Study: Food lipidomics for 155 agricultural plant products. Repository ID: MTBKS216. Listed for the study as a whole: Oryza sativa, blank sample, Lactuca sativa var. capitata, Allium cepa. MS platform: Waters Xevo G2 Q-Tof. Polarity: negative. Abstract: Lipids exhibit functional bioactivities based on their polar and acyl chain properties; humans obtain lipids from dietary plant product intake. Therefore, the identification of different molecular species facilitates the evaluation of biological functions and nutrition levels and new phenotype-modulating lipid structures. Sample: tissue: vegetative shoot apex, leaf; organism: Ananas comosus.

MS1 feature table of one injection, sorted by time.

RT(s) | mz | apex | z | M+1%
399 | 606.588 | 8.5e2 | - | -
399 | 133.013 | 8.5e2 | - | -
399 | 1102.782 | 4.2e2 | - | -
399 | 765.605 | 3.5e2 | - | -
399 | 1173.753 | 3.2e2 | - | -
399 | 136.051 | 2.5e2 | - | -
399 | 597.515 | 2.2e2 | - | -
399 | 1201.858 | 3.4e2 | - | -
399 | 162.891 | 2.8e2 | - | -
399 | 142.886 | 2.7e2 | - | -
399 | 191.021 | 2.5e2 | - | -
400 | 631.606 | 5.5e2 | - | -
400 | 134.895 | 3.4e2 | - | -
400 | 1045.783 | 3.3e2 | - | -
400 | 879.668 | 3.1e2 | - | -
400 | 101.934 | 5.9e2 | - | -
400 | 870.621 | 2.5e2 | - | -
400 | 1076.756 | 8.4e2 | 1 | 54
400 | 872.631 | 4.2e2 | - | -
400 | 142.882 | 3.1e2 | - | -
401 | 1070.772 | 7.8e2 | 1 | 65
401 | 916.705 | 5.2e2 | - | -
401 | 1065.744 | 2.0e2 | - | -
402 | 1045.771 | 4.7e2 | - | -
402 | 571.501 | 7.9e2 | - | -
402 | 1129.795 | 6.9e2 | 1 | 82
402 | 940.704 | 6.3e2 | - | -
402 | 159.979 | 2.0e2 | - | -
403 | 1105.736 | 4.2e2 | - | -
403 | 740.689 | 3.9e2 | - | -
403 | 556.477 | 3.9e2 | - | -
403 | 698.489 | 3.1e2 | - | -
403 | 1168.773 | 3.0e2 | - | -
403 | 1092.755 | 2.8e2 | - | -
403 | 115.003 | 2.6e2 | - | -
403 | 1076.770 | 6.5e2 | - | -
403 | 1105.752 | 4.0e2 | - | -
404 | 929.678 | 3.0e2 | - | -
404 | 221.845 | 2.7e2 | - | -
404 | 1108.706 | 5.1e2 | - | -
404 | 1119.761 | 3.1e2 | - | -
405 | 622.579 | 8.7e2 | - | -
405 | 850.621 | 4.4e2 | - | -
405 | 917.696 | 4.0e2 | - | -
405 | 674.491 | 4.0e2 | - | -
405 | 182.835 | 2.3e2 | - | -
405 | 1101.757 | 1.9e2 | - | -
405 | 869.673 | 7.2e2 | - | -
405 | 1107.753 | 3.2e2 | - | -
405 | 570.492 | 5.5e2 | - | -
405 | 555.485 | 5.5e2 | - | -
405 | 669.448 | 4.2e2 | - | -
405 | 134.035 | 3.8e2 | - | -
405 | 755.629 | 3.1e2 | - | -
405 | 130.040 | 2.6e2 | - | -
405 | 324.708 | 2.2e2 | - | -
406 | 755.617 | 4.5e2 | - | -
406 | 123.057 | 3.1e2 | - | -
406 | 1076.750 | 2.2e2 | - | -
406 | 1085.770 | 8.0e2 | - | -
406 | 1445.944 | 6.1e2 | - | -
406 | 191.018 | 3.8e2 | - | -
406 | 219.843 | 3.4e2 | - | -
406 | 322.709 | 3.1e2 | - | -
406 | 944.711 | 2.5e2 | - | -
406 | 756.447 | 2.4e2 | - | -
406 | 672.475 | 6.9e2 | - | -
406 | 622.588 | 4.2e2 | - | -
406 | 917.691 | 3.6e2 | - | -
406 | 700.505 | 3.1e2 | - | -
406 | 144.919 | 2.8e2 | - | -
406 | 121.043 | 2.3e2 | - | -
406 | 696.468 | 5.7e2 | - | -
406 | 555.477 | 5.3e2 | - | -
406 | 187.937 | 4.1e2 | - | -
406 | 1101.771 | 3.8e2 | - | -
407 | 1097.780 | 5.6e2 | - | -
407 | 928.710 | 5.2e2 | 1 | 65
407 | 1231.899 | 4.2e2 | - | -
407 | 1070.781 | 4.1e2 | - | -
407 | 577.558 | 4.0e2 | - | -
407 | 756.611 | 3.6e2 | - | -
407 | 115.003 | 3.2e2 | - | -
407 | 299.199 | 7.2e2 | - | -
407 | 674.481 | 5.3e2 | - | -
407 | 485.290 | 2.4e2 | - | -
407 | 927.721 | 8.3e2 | - | -
407 | 1117.792 | 8.3e2 | - | -
407 | 320.715 | 5.1e2 | - | -
408 | 1101.794 | 3.6e2 | - | -
408 | 698.494 | 4.5e2 | - | -
408 | 1119.780 | 4.0e2 | - | -
408 | 955.753 | 4.0e2 | - | -
408 | 322.709 | 3.9e2 | - | -
408 | 505.500 | 2.9e2 | - | -
408 | 137.009 | 2.3e2 | - | -
409 | 1131.762 | 4.1e2 | - | -
409 | 919.689 | 2.6e2 | - | -
409 | 324.714 | 2.1e2 | - | -
409 | 1154.742 | 2.0e2 | - | -
410 | 199.805 | 3.0e2 | - | -
410 | 111.009 | 2.0e2 | - | -
410 | 556.482 | 2.0e2 | - | -
410 | 144.882 | 5.2e2 | - | -
410 | 956.605 | 3.6e2 | - | -
410 | 725.608 | 2.9e2 | - | -
410 | 916.650 | 2.7e2 | - | -
410 | 318.712 | 2.4e2 | - | -
410 | 924.663 | 2.3e2 | - | -
410 | 320.720 | 2.3e2 | - | -
410 | 1134.713 | 5.2e2 | - | -
410 | 195.810 | 4.8e2 | - | -
410 | 696.467 | 4.5e2 | - | -
411 | 673.478 | 7.4e2 | - | -
411 | 134.037 | 2.8e2 | - | -
411 | 136.051 | 2.1e2 | - | -
412 | 320.709 | 4.0e2 | - | -
412 | 322.721 | 2.8e2 | - | -
412 | 1078.776 | 3.7e2 | - | -
412 | 859.692 | 2.7e2 | - | -
413 | 801.679 | 2.2e2 | - | -
414 | 1021.801 | 3.2e2 | - | -
414 | 1079.768 | 4.9e2 | - | -
414 | 199.801 | 2.9e2 | - | -
415 | 1051.756 | 6.2e2 | 1 | 78
415 | 195.812 | 4.2e2 | - | -
415 | 1078.790 | 7.1e2 | - | -
415 | 698.485 | 3.4e2 | - | -
415 | 942.685 | 2.3e2 | - | -
416 | 734.469 | 2.2e2 | - | -
416 | 673.483 | 8.6e2 | - | -
416 | 646.501 | 6.2e2 | - | -
416 | 699.497 | 5.8e2 | - | -
416 | 864.637 | 4.6e2 | - | -
416 | 255.824 | 2.8e2 | - | -
417 | 619.488 | 7.6e2 | 1 | 30
417 | 106.040 | 3.0e2 | - | -
417 | 609.519 | 5.1e2 | - | -
417 | 1104.794 | 2.4e2 | - | -
418 | 1088.807 | 4.9e2 | - | -
418 | 430.622 | 3.7e2 | - | -
418 | 1450.965 | 3.8e2 | - | -
418 | 322.715 | 3.7e2 | - | -
418 | 853.749 | 2.7e2 | - | -
419 | 144.882 | 4.2e2 | - | -
419 | 1470.928 | 4.0e2 | - | -
419 | 1469.940 | 2.5e2 | - | -
419 | 1047.799 | 2.4e2 | - | -
419 | 133.011 | 5.0e2 | - | -
419 | 942.724 | 4.0e2 | - | -
419 | 958.737 | 2.4e2 | - | -
420 | 603.568 | 8.7e2 | 1 | 51
420 | 1048.822 | 3.1e2 | - | -
421 | 1131.806 | 6.3e2 | - | -
421 | 136.049 | 4.0e2 | - | -
421 | 1077.778 | 3.4e2 | - | -
421 | 134.894 | 6.3e2 | - | -
421 | 191.019 | 3.8e2 | - | -
421 | 931.707 | 3.0e2 | - | -
421 | 485.288 | 3.0e2 | - | -
422 | 697.473 | 6.4e2 | - | -
422 | 320.717 | 4.5e2 | - | -
422 | 669.454 | 5.7e2 | - | -
422 | 1009.787 | 3.3e2 | - | -
422 | 578.559 | 2.3e2 | - | -
422 | 783.585 | 2.0e2 | - | -
423 | 883.698 | 5.3e2 | 1 | 63
423 | 1089.804 | 4.8e2 | - | -
423 | 1132.804 | 2.1e2 | - | -
424 | 109.040 | 8.8e2 | - | -
424 | 148.048 | 3.5e2 | - | -
424 | 699.490 | 5.5e2 | - | -
424 | 756.447 | 3.4e2 | - | -
424 | 123.056 | 2.8e2 | - | -
424 | 430.638 | 2.5e2 | - | -
424 | 769.688 | 2.3e2 | - | -
424 | 187.944 | 1.9e2 | - | -
424 | 695.467 | 8.0e2 | - | -
424 | 1055.775 | 4.4e2 | - | -
424 | 219.848 | 4.3e2 | - | -
424 | 758.672 | 3.3e2 | - | -
425 | 1027.760 | 5.7e2 | - | -
425 | 674.480 | 3.5e2 | - | -
425 | 631.596 | 2.0e2 | - | -
425 | 142.887 | 3.9e2 | - | -
425 | 669.435 | 3.5e2 | - | -
425 | 768.710 | 5.3e2 | - | -
425 | 300.199 | 3.5e2 | - | -
425 | 219.843 | 2.5e2 | - | -
425 | 1030.750 | 2.2e2 | - | -
426 | 191.024 | 3.4e2 | - | -
426 | 133.013 | 8.6e2 | - | -
426 | 322.710 | 5.2e2 | - | -
426 | 1075.803 | 2.7e2 | - | -
426 | 872.641 | 2.4e2 | - | -
426 | 136.048 | 4.7e2 | - | -
426 | 324.705 | 2.3e2 | - | -
426 | 134.894 | 2.1e2 | - | -
426 | 1054.772 | 4.3e2 | - | -
426 | 660.630 | 3.3e2 | - | -
426 | 905.703 | 2.7e2 | - | -
427 | 195.814 | 8.0e2 | - | -
427 | 681.554 | 7.6e2 | - | -
427 | 794.617 | 6.7e2 | - | -
427 | 915.728 | 2.9e2 | - | -
427 | 1039.788 | 6.8e2 | - | -
427 | 584.507 | 3.2e2 | - | -
427 | 680.549 | 7.3e2 | - | -
428 | 623.536 | 7.2e2 | - | -
428 | 696.465 | 5.0e2 | - | -
428 | 624.543 | 4.8e2 | - | -
428 | 136.053 | 3.7e2 | - | -
428 | 758.431 | 2.4e2 | - | -
428 | 871.712 | 5.1e2 | - | -
428 | 934.686 | 3.0e2 | - | -
428 | 1398.931 | 1.9e2 | - | -
428 | 1397.959 | 3.4e2 | - | -
428 | 1035.782 | 2.9e2 | - | -
428 | 101.935 | 2.8e2 | - | -
428 | 134.039 | 2.2e2 | - | -
428 | 916.717 | 2.0e2 | - | -
428 | 673.477 | 8.0e2 | 1 | 47
428 | 191.021 | 2.4e2 | - | -
429 | 1053.778 | 5.4e2 | - | -
429 | 493.502 | 4.8e2 | 1 | 49
429 | 669.442 | 3.6e2 | - | -
429 | 787.604 | 2.5e2 | - | -
429 | 227.932 | 1.9e2 | - | -
429 | 1062.820 | 1.9e2 | - | -
429 | 428.621 | 4.3e2 | - | -
429 | 123.056 | 2.8e2 | - | -
429 | 912.440 | 2.6e2 | - | -
430 | 697.480 | 8.3e2 | - | -
430 | 1157.818 | 5.5e2 | - | -
430 | 199.807 | 4.3e2 | - | -
430 | 137.029 | 3.1e2 | - | -
430 | 1055.783 | 2.8e2 | - | -
430 | 1423.963 | 6.2e2 | - | -
430 | 1447.947 | 5.5e2 | - | -
430 | 623.543 | 5.3e2 | - | -
430 | 1080.787 | 4.1e2 | - | -
430 | 1065.804 | 3.7e2 | - | -
430 | 783.602 | 3.0e2 | - | -
430 | 187.946 | 2.5e2 | - | -
430 | 102.931 | 2.4e2 | - | -
431 | 674.476 | 4.5e2 | - | -
431 | 786.605 | 5.0e2 | - | -
431 | 121.039 | 4.8e2 | - | -
431 | 1053.800 | 3.9e2 | - | -
431 | 1081.790 | 2.7e2 | - | -
431 | 1424.970 | 6.3e2 | - | -
431 | 123.056 | 5.2e2 | - | -
431 | 199.803 | 3.9e2 | - | -
432 | 599.520 | 5.0e2 | - | -
432 | 624.549 | 4.3e2 | - | -
432 | 1062.810 | 3.6e2 | - | -
432 | 1053.772 | 3.4e2 | - | -
432 | 1061.830 | 5.3e2 | - | -
432 | 633.604 | 2.7e2 | - | -
432 | 672.464 | 4.9e2 | - | -
432 | 818.595 | 2.4e2 | - | -
432 | 322.717 | 4.2e2 | - | -
432 | 944.739 | 2.8e2 | - | -
432 | 106.043 | 2.5e2 | - | -
432 | 633.455 | 2.4e2 | - | -
433 | 1452.993 | 5.3e2 | - | -
433 | 159.975 | 3.8e2 | - | -
433 | 632.606 | 3.1e2 | - | -
433 | 101.936 | 2.4e2 | - | -
433 | 1080.812 | 5.0e2 | - | -
433 | 133.012 | 5.3e2 | - | -
433 | 698.475 | 6.7e2 | - | -
433 | 1447.977 | 3.8e2 | - | -
433 | 983.788 | 3.3e2 | - | -
433 | 322.712 | 2.9e2 | - | -
434 | 144.882 | 7.0e2 | - | -
434 | 195.811 | 6.0e2 | - | -
434 | 1471.958 | 4.7e2 | - | -
434 | 115.006 | 2.4e2 | - | -
434 | 673.472 | 8.1e2 | - | -
434 | 784.658 | 2.4e2 | - | -
434 | 1423.952 | 5.4e2 | - | -
434 | 631.604 | 4.1e2 | - | -
434 | 1079.793 | 4.0e2 | - | -
435 | 650.609 | 7.5e2 | 1 | 21
435 | 674.490 | 4.1e2 | - | -
435 | 945.726 | 3.1e2 | - | -
435 | 896.699 | 3.0e2 | - | -
435 | 182.836 | 2.4e2 | - | -
435 | 1448.952 | 3.9e2 | - | -
435 | 583.516 | 5.1e2 | - | -
435 | 632.595 | 3.7e2 | - | -
435 | 1091.816 | 2.8e2 | - | -
435 | 700.501 | 2.4e2 | - | -
436 | 1089.821 | 7.7e2 | - | -
436 | 605.591 | 3.0e2 | - | -
436 | 756.446 | 2.7e2 | - | -
436 | 555.478 | 2.2e2 | - | -
436 | 672.468 | 5.3e2 | - | -
436 | 101.934 | 3.5e2 | - | -
437 | 299.203 | 5.5e2 | - | -
437 | 669.440 | 3.9e2 | - | -
437 | 1423.979 | 3.1e2 | 1 | 106
437 | 121.038 | 3.0e2 | - | -
437 | 737.470 | 2.9e2 | - | -
437 | 697.487 | 8.5e2 | - | -
437 | 896.725 | 2.7e2 | - | -
437 | 217.984 | 2.5e2 | - | -
437 | 699.500 | 5.9e2 | - | -
437 | 226.896 | 3.0e2 | - | -
437 | 1051.795 | 2.1e2 | - | -
438 | 670.450 | 2.8e2 | - | -
438 | 142.884 | 5.2e2 | - | -
438 | 134.891 | 1.9e2 | - | -
438 | 139.051 | 2.0e2 | - | -
439 | 1089.842 | 4.5e2 | - | -
439 | 124.051 | 3.6e2 | - | -
439 | 669.454 | 2.9e2 | - | -
439 | 133.014 | 6.4e2 | - | -
439 | 219.842 | 2.5e2 | - | -
439 | 111.009 | 2.3e2 | - | -
439 | 1423.971 | 2.7e2 | - | -
439 | 199.809 | 2.7e2 | - | -
439 | 1424.957 | 2.1e2 | 1 | 89
439 | 144.879 | 5.6e2 | - | -
440 | 320.719 | 5.3e2 | - | -
440 | 885.736 | 2.7e2 | - | -
440 | 130.040 | 3.9e2 | - | -
440 | 320.712 | 3.5e2 | - | -
440 | 101.932 | 2.6e2 | - | -
440 | 115.001 | 2.0e2 | - | -
440 | 1040.816 | 4.8e2 | - | -
440 | 159.976 | 4.3e2 | - | -
440 | 693.447 | 2.6e2 | - | -
440 | 1400.989 | 2.8e2 | - | -
440 | 106.037 | 2.4e2 | - | -
441 | 142.881 | 4.4e2 | - | -
441 | 886.696 | 2.4e2 | - | -
441 | 182.839 | 2.1e2 | - | -
441 | 700.495 | 3.5e2 | - | -
441 | 485.279 | 2.8e2 | - | -
441 | 158.888 | 2.6e2 | - | -
441 | 134.038 | 3.2e2 | - | -
441 | 1029.772 | 4.1e2 | - | -
441 | 669.450 | 2.8e2 | - | -
441 | 1041.816 | 2.8e2 | - | -
441 | 324.713 | 2.4e2 | - | -
441 | 124.051 | 1.9e2 | - | -
441 | 201.956 | 1.9e2 | - | -
442 | 180.836 | 8.5e2 | - | -
442 | 1399.953 | 4.0e2 | - | -
442 | 1056.789 | 3.8e2 | - | -
442 | 944.730 | 2.4e2 | - | -
443 | 673.487 | 7.3e2 | - | -
443 | 534.528 | 2.4e2 | - | -
443 | 945.733 | 2.4e2 | - | -
444 | 734.481 | 2.2e2 | - | -
445 | 1447.970 | 2.3e2 | - | -
445 | 136.046 | 1.9e2 | - | -
445 | 197.805 | 8.6e2 | - | -
445 | 647.510 | 4.6e2 | - | -
445 | 929.739 | 2.6e2 | - | -
445 | 663.631 | 2.2e2 | - | -
445 | 734.458 | 1.9e2 | - | -
446 | 299.198 | 6.6e2 | - | -
446 | 1425.977 | 5.1e2 | 1 | 64
446 | 106.042 | 2.6e2 | - | -
446 | 959.742 | 2.4e2 | - | -
446 | 698.476 | 1.9e2 | - | -
446 | 672.473 | 4.5e2 | - | -
447 | 1454.005 | 2.9e2 | - | -
447 | 637.562 | 5.1e2 | - | -
447 | 1399.957 | 3.7e2 | - | -
447 | 931.761 | 1.9e2 | - | -
448 | 673.481 | 6.6e2 | - | -
448 | 631.601 | 6.1e2 | 1 | 51
448 | 560.555 | 3.1e2 | - | -
448 | 944.744 | 2.4e2 | - | -
449 | 1066.808 | 3.3e2 | - | -
449 | 605.588 | 3.2e2 | - | -
449 | 1426.995 | 6.8e2 | - | -
450 | 195.814 | 6.7e2 | - | -
450 | 221.841 | 3.9e2 | - | -
450 | 1452.009 | 7.2e2 | 1 | 75
450 | 663.567 | 3.3e2 | - | -
450 | 695.456 | 5.2e2 | - | -
450 | 700.514 | 3.6e2 | - | -
451 | 673.467 | 6.5e2 | - | -
451 | 121.039 | 4.6e2 | - | -
451 | 115.000 | 3.5e2 | - | -
451 | 533.535 | 1.9e2 | - | -
451 | 697.488 | 6.3e2 | - | -
451 | 159.976 | 4.8e2 | - | -
451 | 245.950 | 3.8e2 | - | -
451 | 555.478 | 2.7e2 | - | -
451 | 109.040 | 8.7e2 | - | -
451 | 156.981 | 3.9e2 | - | -
451 | 142.881 | 5.3e2 | - | -
451 | 144.882 | 4.9e2 | - | -
451 | 943.756 | 4.1e2 | - | -
